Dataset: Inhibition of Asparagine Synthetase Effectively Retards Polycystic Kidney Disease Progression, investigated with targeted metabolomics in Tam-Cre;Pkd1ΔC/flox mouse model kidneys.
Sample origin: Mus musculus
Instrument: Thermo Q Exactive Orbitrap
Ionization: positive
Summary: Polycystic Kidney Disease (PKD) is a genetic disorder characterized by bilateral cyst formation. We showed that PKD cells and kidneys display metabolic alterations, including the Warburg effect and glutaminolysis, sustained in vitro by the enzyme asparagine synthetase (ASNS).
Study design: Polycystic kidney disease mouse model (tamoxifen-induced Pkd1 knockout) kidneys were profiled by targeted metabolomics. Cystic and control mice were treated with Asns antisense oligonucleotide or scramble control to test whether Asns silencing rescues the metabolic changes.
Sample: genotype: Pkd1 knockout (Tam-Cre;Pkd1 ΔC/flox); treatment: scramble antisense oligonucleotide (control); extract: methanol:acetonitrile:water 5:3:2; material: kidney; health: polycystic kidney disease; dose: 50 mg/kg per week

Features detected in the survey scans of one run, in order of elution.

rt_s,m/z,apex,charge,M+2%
36,216.632,8.4e4,-,-
36,81.521,2.0e6,-,-
36,94.547,1.4e6,-,-
36,70.013,9.1e5,-,-
36,298.187,3.6e5,-,-
36,129.576,3.6e5,-,-
36,188.613,3.5e5,2,-
36,325.161,3.1e5,-,-
36,232.140,2.6e5,-,-
36,163.084,2.6e5,-,-
36,325.089,2.4e5,-,-
36,173.626,2.2e5,-,-
36,308.218,2.0e5,-,-
36,314.104,2.0e5,-,-
36,258.145,1.9e5,-,-
36,204.585,1.9e5,-,-
36,166.114,1.8e5,-,-
36,214.106,1.8e5,-,-
36,399.144,1.7e5,-,-
36,218.150,1.5e5,-,-
36,104.542,1.5e5,-,-
36,138.581,1.4e5,-,-
36,71.531,1.4e5,-,-
36,248.160,1.4e5,-,-
36,276.155,1.3e5,-,-
36,284.172,1.2e5,-,-
36,218.126,1.1e5,-,-
36,275.171,1.1e5,-,-
36,138.089,9.5e4,-,-
36,234.145,9.2e4,-,-
36,160.181,9.2e4,-,-
36,117.576,7.9e4,-,-
36,133.097,2.0e6,-,-
36,125.986,1.4e6,-,-
36,146.081,1.1e6,-,-
36,102.034,1.1e6,-,-
36,79.018,1.0e6,-,-
36,203.223,1.0e6,1,-
36,84.081,8.5e5,-,-
36,126.103,8.1e5,-,-
